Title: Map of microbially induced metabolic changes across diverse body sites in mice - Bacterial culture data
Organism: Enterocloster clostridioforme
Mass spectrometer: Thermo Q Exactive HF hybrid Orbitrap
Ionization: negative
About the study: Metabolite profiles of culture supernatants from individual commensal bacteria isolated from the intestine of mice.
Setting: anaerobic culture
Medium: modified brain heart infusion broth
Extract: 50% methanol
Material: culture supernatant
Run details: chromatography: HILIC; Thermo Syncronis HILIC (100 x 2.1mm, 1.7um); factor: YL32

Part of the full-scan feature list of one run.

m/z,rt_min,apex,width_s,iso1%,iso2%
321.074,5.43,1.1e4,10,-,-
417.173,5.43,1.1e4,4,-,-
289.103,5.43,8.8e3,7,-,-
484.177,5.44,7.2e4,6,19,8
226.801,5.44,6.9e4,49,-,-
298.996,5.44,6.3e4,6,8,97
382.100,5.44,6.0e4,5,19,-
257.030,5.44,5.6e4,6,-,-
283.032,5.44,5.3e4,6,-,-
345.001,5.44,4.8e4,6,-,-
197.807,5.44,4.0e4,7,-,-
326.983,5.44,3.9e4,5,-,-
221.053,5.44,3.6e4,6,-,-
306.069,5.44,3.5e4,6,-,-
226.799,5.44,3.4e4,9,-,-
195.810,5.44,3.4e4,6,-,-
595.271,5.44,2.6e4,4,-,-
414.161,5.44,2.6e4,4,-,-
269.038,5.44,2.5e4,12,-,-
311.085,5.44,2.3e4,6,-,-
328.113,5.44,2.3e4,4,-,-
293.994,5.44,2.1e4,5,-,-
359.912,5.44,2.1e4,4,-,-
350.090,5.44,2.1e4,3,-,-
136.861,5.44,1.9e4,4,-,-
255.821,5.44,1.7e4,6,-,-
257.818,5.44,1.6e4,6,-,-
334.116,5.44,1.5e4,3,-,-
498.218,5.44,1.5e4,3,-,-
536.174,5.44,1.4e4,3,-,-
455.070,5.44,1.4e4,3,-,-
339.999,5.44,1.3e4,4,-,-
599.219,5.44,1.2e4,3,-,-
206.012,5.44,1.1e4,4,-,-
315.110,5.44,9.3e3,3,-,-
366.983,5.44,9.2e3,6,-,-
290.967,5.44,9.2e3,4,-,-
412.988,5.44,8.9e3,6,-,-
398.074,5.44,8.8e3,3,-,-
437.105,5.44,8.7e3,5,-,-
444.160,5.44,8.7e3,6,-,-
421.132,5.45,7.0e4,4,17,-
200.069,5.45,6.3e4,5,9,-
345.092,5.45,4.0e4,9,13,-
171.040,5.45,3.8e4,11,-,-
335.046,5.45,3.4e4,6,14,-
225.087,5.45,2.9e4,35,-,-
401.129,5.45,2.5e4,4,-,-
302.992,5.45,2.4e4,5,-,-
361.909,5.45,2.0e4,4,-,-
203.818,5.45,1.9e4,3,-,-
258.054,5.45,1.4e4,5,-,-
273.001,5.45,1.4e4,5,-,-
104.929,5.45,1.3e4,40,-,-
289.040,5.45,1.2e4,6,-,-
322.978,5.45,1.1e4,7,-,-
102.933,5.46,2.5e4,25,-,-
199.804,5.46,1.9e4,6,-,-
259.027,5.46,1.7e4,6,-,-
560.234,5.46,1.4e4,4,-,-
629.265,5.46,1.4e4,5,-,-
118.050,5.46,1.2e4,9,-,-
330.111,5.48,6.8e4,4,14,20
180.812,5.48,5.9e4,7,-,-
182.810,5.48,1.8e4,7,-,-
344.145,5.48,1.4e4,5,-,-
161.056,5.48,1.0e4,6,-,-
220.766,5.49,6.3e4,4,-,-
180.813,5.49,5.7e4,7,-,-
226.760,5.49,2.4e4,4,-,-
443.140,5.49,1.7e4,4,-,-
274.056,5.50,8.4e4,5,9,-
305.080,5.50,7.1e4,4,-,-
328.150,5.50,4.7e4,4,15,-
272.748,5.50,3.7e4,7,-,-
102.933,5.50,2.3e4,28,-,-
204.790,5.50,2.0e4,5,-,-
206.788,5.50,1.5e4,4,-,-
208.786,5.50,1.1e4,5,-,-
148.904,5.50,1.0e4,7,-,-
146.906,5.50,1.0e4,7,-,-
115.920,5.51,7.2e4,20,-,-
162.838,5.51,6.4e4,8,-,-
265.043,5.51,4.8e4,5,-,-
369.176,5.51,1.7e4,5,-,-
171.029,5.51,1.6e4,7,-,-
290.102,5.51,1.6e4,7,-,-
239.139,5.51,1.1e4,10,-,-
344.127,5.51,9.6e3,3,-,-
296.037,5.51,9.0e3,5,-,-
287.123,5.52,3.3e4,8,-,-
185.844,5.52,1.8e4,14,-,-
277.154,5.52,9.5e3,4,-,-
183.847,5.54,2.8e4,11,-,-
260.022,5.54,1.0e4,5,-,-
271.129,5.54,9.3e3,9,-,-
184.108,5.55,4.6e4,5,-,-
139.984,5.55,2.6e4,5,-,-
270.145,5.55,2.2e4,7,-,-
269.124,5.55,1.1e4,4,-,-
230.113,5.55,1.1e4,4,-,-
190.887,5.55,9.8e3,79,-,-
324.080,5.56,2.5e4,5,-,-
526.232,5.56,1.9e4,5,24,-
385.150,5.56,1.7e4,5,-,-
566.281,5.56,1.3e4,5,-,-
196.921,5.56,9.3e3,38,-,-
174.040,5.58,7.1e4,6,5,-
243.170,5.58,4.2e4,5,-,-
388.171,5.58,1.4e4,5,-,-
125.035,5.58,1.1e4,6,-,-
196.072,5.59,7.8e4,6,9,-
282.069,5.59,3.5e4,5,-,-
250.059,5.59,3.0e4,5,-,-
503.213,5.59,2.4e4,5,28,-
299.098,5.59,2.1e4,5,-,-
243.134,5.59,2.0e4,11,-,-
260.087,5.59,1.4e4,6,-,-
194.996,5.59,1.3e4,4,-,-
113.035,5.59,1.0e4,5,-,-
304.114,5.59,9.3e3,4,-,-
441.233,5.60,1.9e4,4,-,-
351.092,5.60,1.2e4,11,-,-
410.225,5.60,9.0e3,5,-,-
288.119,5.61,1.1e4,5,-,-
375.139,5.63,1.2e4,17,-,-
89.040,5.63,8.8e3,33,-,-
128.932,5.64,8.4e4,5,-,-
392.142,5.64,4.7e4,4,-,-
259.092,5.64,3.5e4,5,-,-
82.946,5.64,1.2e4,4,-,-
84.943,5.64,1.0e4,4,-,-
130.929,5.64,9.5e3,5,-,-
453.197,5.65,1.2e4,5,-,-
320.074,5.66,5.7e4,66,-,-
227.077,5.66,4.1e4,5,-,-
291.097,5.66,3.7e4,6,12,-
284.098,5.66,3.6e4,70,-,-
432.028,5.66,1.2e4,43,-,-
306.106,5.66,1.2e4,5,-,-
190.017,5.66,1.1e4,8,-,-
609.286,5.66,1.0e4,3,-,-
433.112,5.66,1.0e4,3,-,-
307.059,5.66,9.8e3,6,-,-
352.111,5.66,9.3e3,5,-,-
227.049,5.68,3.5e4,5,-,-
368.192,5.68,3.4e4,4,-,-
453.208,5.68,3.2e4,4,22,-
414.198,5.68,2.8e4,4,-,-
322.072,5.68,1.8e4,38,-,-
144.066,5.68,1.6e4,106,-,-
273.144,5.68,9.4e3,8,-,-
194.923,5.69,7.2e4,59,5,-
425.202,5.69,5.4e4,5,21,-
376.150,5.69,3.9e4,4,16,-
157.870,5.69,3.4e4,43,16,41
404.169,5.69,2.5e4,5,-,-
263.102,5.69,2.4e4,5,-,-
188.056,5.69,2.2e4,5,-,-
305.098,5.69,1.4e4,7,-,-
263.139,5.69,8.7e3,4,-,-
425.239,5.70,2.8e4,5,-,-
156.877,5.70,1.2e4,27,-,-
216.050,5.70,1.2e4,5,-,-
257.113,5.71,2.1e4,7,-,-
156.077,5.71,8.7e3,5,-,-
332.124,5.73,8.4e4,4,18,-
173.056,5.73,4.6e4,8,-,-
162.067,5.73,2.2e4,40,-,-
308.983,5.73,1.1e4,18,-,-
144.977,5.73,9.6e3,39,-,-
275.069,5.73,9.5e3,5,-,-
332.099,5.74,6.6e4,64,-,-
217.047,5.74,6.3e4,16,-,-
84.990,5.74,6.0e4,32,-,-
227.076,5.74,5.0e4,12,9,-
219.044,5.74,2.0e4,14,-,-
101.980,5.74,1.8e4,31,-,-
262.910,5.74,1.6e4,30,-,-
182.899,5.74,9.8e3,28,-,-
156.873,5.74,8.7e3,17,-,-
98.972,5.75,3.7e4,43,-,-
146.982,5.75,1.4e4,33,-,-
112.051,5.76,2.9e4,5,-,-
92.928,5.76,1.3e4,30,-,-
271.102,5.78,3.9e4,9,11,-
182.074,5.78,3.2e4,14,-,-
267.090,5.78,1.4e4,16,-,-
388.062,5.78,1.2e4,32,-,-
204.050,5.78,1.0e4,7,-,-
374.210,5.78,9.9e3,6,-,-
166.054,5.79,6.4e4,76,-,-
260.915,5.79,3.8e4,38,-,-
157.025,5.79,3.8e4,6,-,-
228.798,5.79,2.8e4,47,-,-
152.057,5.79,1.8e4,8,-,-
159.868,5.79,1.8e4,33,-,-
113.035,5.79,1.4e4,6,-,-
124.062,5.79,9.5e3,9,-,-
331.103,5.80,5.1e4,29,-,-
427.218,5.80,3.0e4,5,22,-
140.985,5.80,2.9e4,68,-,-
362.134,5.80,2.4e4,4,-,-
261.108,5.80,2.0e4,6,-,-
185.949,5.80,2.0e4,10,-,-
295.140,5.80,1.3e4,5,-,-
254.012,5.80,1.0e4,5,-,-
159.040,5.80,9.8e3,13,-,-
355.161,5.80,8.8e3,8,-,-
468.244,5.82,1.2e4,8,-,-
297.142,5.82,1.0e4,4,-,-
273.108,5.82,9.9e3,6,-,-
198.076,5.83,1.1e4,6,-,-
269.149,5.83,9.9e3,5,-,-
359.085,5.84,6.4e4,4,14,-
425.239,5.84,6.2e4,5,16,-
438.111,5.84,3.9e4,6,16,-
136.861,5.84,2.8e4,22,-,-
369.176,5.84,2.8e4,5,20,-
378.163,5.84,1.1e4,6,-,-
427.072,5.84,1.1e4,3,-,-
439.291,5.84,9.5e3,20,-,-
426.234,5.84,9.1e3,6,-,-
327.074,5.84,8.7e3,4,-,-
376.150,5.85,2.6e4,4,-,-
392.142,5.85,2.5e4,5,-,-
328.186,5.85,2.5e4,5,-,-
138.860,5.85,1.3e4,23,-,-
158.045,5.85,1.3e4,8,-,-
137.986,5.85,1.1e4,8,-,-
189.051,5.87,2.8e4,5,-,-
227.078,5.87,2.4e4,6,-,-
146.045,5.87,1.6e4,6,-,-
404.144,5.87,1.1e4,4,-,-
396.137,5.88,3.3e4,5,13,-
187.072,5.88,1.8e4,7,-,-
316.096,5.88,1.8e4,5,-,-
364.127,5.88,1.4e4,5,-,-
428.074,5.88,9.4e3,5,-,-
257.113,5.89,7.7e4,6,11,-
350.132,5.89,2.2e4,5,19,-
376.222,5.89,1.8e4,5,-,-
124.001,5.89,1.5e4,29,-,-
326.109,5.90,1.3e4,5,-,-
360.122,5.90,1.1e4,5,-,-
309.080,5.90,1.1e4,5,-,-
277.069,5.90,1.0e4,5,-,-
429.161,5.90,9.5e3,5,-,-
403.160,5.90,9.1e3,4,-,-
316.165,5.90,8.9e3,5,-,-
170.870,5.92,1.2e4,22,-,-
154.995,5.92,1.0e4,37,-,-
356.145,5.93,6.8e4,5,16,-
185.949,5.93,2.7e4,18,-,-
240.910,5.93,2.3e4,29,-,-
94.995,5.93,1.4e4,5,-,-
378.126,5.93,9.7e3,4,-,-
374.207,5.94,3.9e4,25,-,-
136.909,5.94,3.6e4,26,-,-
430.028,5.94,3.5e4,27,13,-
145.941,5.94,2.1e4,30,-,-
634.268,5.94,1.7e4,3,-,-
338.857,5.94,1.6e4,41,-,-
498.015,5.94,1.4e4,24,-,-
538.359,5.94,1.0e4,4,-,-
126.880,5.94,9.4e3,16,-,-
189.931,5.95,3.7e4,31,-,-
285.111,5.95,2.1e4,5,-,-
439.218,5.95,1.7e4,5,-,-
215.066,5.95,1.5e4,6,-,-
144.959,5.95,1.3e4,22,-,-
256.935,5.95,1.1e4,26,-,-
471.259,5.97,8.1e4,5,26,-
138.906,5.97,1.1e4,17,-,-
342.129,5.97,1.1e4,5,-,-
174.001,5.97,1.1e4,17,-,-
269.130,5.97,1.0e4,4,-,-
334.151,5.98,6.9e4,6,14,-
182.896,5.98,2.4e4,24,-,-
339.166,5.98,2.3e4,6,-,-
482.260,5.98,1.4e4,4,-,-
317.122,5.98,8.7e3,4,-,-
516.181,5.99,3.4e4,5,22,-
262.092,5.99,2.7e4,5,-,-
362.134,5.99,1.7e4,4,-,-
243.097,5.99,1.5e4,5,-,-
129.019,6.00,5.8e4,5,-,-
228.062,6.00,4.6e4,5,-,-
336.857,6.00,4.1e4,20,-,-
173.008,6.00,3.8e4,5,-,-
463.179,6.00,3.2e4,4,-,-
85.029,6.00,1.9e4,5,-,-
194.990,6.00,1.5e4,5,-,-
215.032,6.00,1.3e4,7,-,-
413.275,6.00,1.2e4,5,-,-
408.821,6.00,8.8e3,11,-,-
327.129,6.02,8.6e4,5,12,-
314.134,6.02,2.9e4,4,15,-
465.158,6.02,2.2e4,5,29,-
186.113,6.02,1.8e4,9,-,-
264.071,6.02,1.8e4,8,-,-
269.086,6.02,1.2e4,7,-,-
207.930,6.02,1.0e4,29,-,-
404.844,6.02,9.8e3,19,-,-
296.124,6.02,9.6e3,8,-,-
386.839,6.02,9.5e3,13,-,-
479.153,6.02,9.2e3,3,-,-
180.899,6.03,8.1e4,25,-,-
229.118,6.03,3.9e4,7,-,-
296.064,6.03,1.5e4,30,-,-
201.037,6.03,1.1e4,17,-,-
207.050,6.03,9.7e3,61,-,-
360.122,6.04,1.6e4,5,-,-
493.262,6.04,1.5e4,5,-,-
277.154,6.04,1.0e4,6,-,-
92.920,6.04,9.9e3,22,-,-
129.016,6.06,2.4e4,17,-,-
404.144,6.06,1.3e4,5,-,-
413.202,6.06,9.3e3,6,-,-
144.030,6.06,8.8e3,8,-,-
253.082,6.07,2.1e4,17,-,-
112.963,6.07,1.9e4,16,-,-
387.285,6.07,1.1e4,4,-,-
314.207,6.08,7.3e4,5,17,-
235.925,6.08,6.0e4,88,-,-
491.153,6.08,5.7e4,5,22,-
355.161,6.08,4.5e4,5,14,-
360.195,6.08,3.4e4,5,17,-
543.166,6.08,2.7e4,5,27,-
553.121,6.08,2.6e4,5,26,-
147.938,6.08,2.4e4,23,-,-
559.140,6.08,1.7e4,6,30,-
454.194,6.08,1.5e4,5,-,-
100.953,6.08,1.2e4,27,-,-
259.129,6.08,1.1e4,17,-,-
621.109,6.08,1.0e4,5,-,-
468.244,6.11,1.4e4,4,-,-
475.215,6.11,1.3e4,17,-,-
327.063,6.11,1.0e4,4,-,-
295.126,6.12,5.0e4,5,-,-
169.069,6.12,4.7e4,14,-,-
369.176,6.12,3.9e4,4,23,-
378.126,6.12,2.4e4,5,-,-
299.097,6.12,1.4e4,7,-,-
311.100,6.12,1.3e4,5,-,-
172.985,6.12,1.2e4,16,-,-
258.097,6.12,1.0e4,11,-,-
394.100,6.12,9.1e3,5,-,-
144.943,6.13,6.5e4,28,-,-
388.117,6.13,2.5e4,4,-,-
362.134,6.13,1.4e4,4,-,-
112.963,6.14,3.1e4,10,-,-
166.050,6.14,9.0e3,16,-,-
229.045,6.16,3.8e4,6,-,-
571.272,6.16,1.9e4,6,25,-
118.930,6.16,1.4e4,17,-,-
98.906,6.16,1.3e4,20,-,-
191.931,6.17,4.9e4,28,-,-
414.064,6.17,3.0e4,19,15,-
242.077,6.17,2.5e4,6,-,-
274.888,6.17,2.1e4,15,-,-
192.932,6.17,1.7e4,29,-,-
472.831,6.17,1.1e4,24,-,-
150.055,6.18,3.5e4,14,-,-
391.172,6.18,1.8e4,4,-,-
382.194,6.18,1.0e4,8,-,-
459.153,6.19,6.1e4,4,16,-
123.911,6.19,2.6e4,10,-,-
352.161,6.19,2.4e4,4,-,-
426.836,6.19,1.5e4,14,-,-
481.135,6.19,1.5e4,4,-,-
408.210,6.19,1.1e4,12,-,-
215.139,6.19,1.1e4,4,-,-
112.976,6.20,1.3e4,7,-,-
112.963,6.23,7.6e4,4,-,-
253.043,6.23,4.6e4,5,-,-
113.008,6.23,3.2e4,3,-,-
396.137,6.23,2.4e4,5,-,-
395.892,6.23,1.4e4,6,-,-
363.113,6.23,1.2e4,7,-,-
449.148,6.23,1.1e4,3,-,-
342.129,6.23,9.7e3,4,-,-
267.091,6.24,2.4e4,5,-,-
273.071,6.24,1.9e4,7,-,-
350.132,6.24,1.7e4,4,-,-
321.030,6.24,1.3e4,5,-,-
635.325,6.24,9.7e3,7,-,-
464.124,6.24,8.7e3,3,-,-
342.875,6.25,6.0e4,34,-,-
283.119,6.25,4.0e4,4,16,-
123.911,6.25,3.1e4,3,-,-
112.977,6.25,2.2e4,3,-,-
482.051,6.25,2.0e4,18,-,-
316.873,6.25,1.1e4,15,-,-
273.123,6.26,1.3e4,4,-,-
121.913,6.27,8.7e4,14,-,-
129.975,6.27,3.2e4,33,-,-
299.918,6.27,2.8e4,36,-,-
328.902,6.27,2.8e4,29,-,-
634.322,6.27,2.6e4,7,-,-
